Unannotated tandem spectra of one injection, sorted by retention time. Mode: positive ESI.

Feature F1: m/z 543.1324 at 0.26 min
126.022,7.9
130.046,2.2
136.057,2.5
148.003,2.6
182.032,2.1
191.038,3.6
200.047,3.1
203.051,4.3
242.051,3.0
263.060,2.7
270.061,3.1
272.066,15.7
281.070,19.5
307.082,2.5
353.094,2.4
355.070,2.3
362.094,5.1
365.105,100.0
366.110,12.4
367.111,2.6
541.176,2.9
543.133,10.4

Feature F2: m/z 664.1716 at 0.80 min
437.157,6.2
540.008,5.5
566.192,10.6
622.028,100.0
623.034,18.9

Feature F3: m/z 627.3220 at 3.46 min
415.972,4.5
457.991,4.3
477.995,4.8
542.005,6.6
560.018,6.3
569.316,7.7
622.026,4.8
623.028,6.5
624.034,100.0
625.034,21.4
627.321,36.5

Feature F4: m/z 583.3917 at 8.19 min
581.385,5.5
583.395,100.0

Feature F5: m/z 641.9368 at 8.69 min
283.270,6.4
641.936,100.0

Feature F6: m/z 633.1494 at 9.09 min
223.065,9.6
225.054,5.2
285.006,7.5
286.010,5.2
299.064,10.9
301.060,6.0
355.067,8.0
356.069,8.8
357.067,17.2
358.068,9.0
373.098,5.8
633.149,100.0

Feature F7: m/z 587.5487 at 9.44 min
586.044,3.9
587.548,100.0

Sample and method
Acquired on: impact
Study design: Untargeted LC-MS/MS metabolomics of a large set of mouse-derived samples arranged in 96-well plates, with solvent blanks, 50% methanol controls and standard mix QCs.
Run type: blank
Method: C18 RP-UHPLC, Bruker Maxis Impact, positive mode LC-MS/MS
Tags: GNPS, Metabolomics, mus musculus
MassIVE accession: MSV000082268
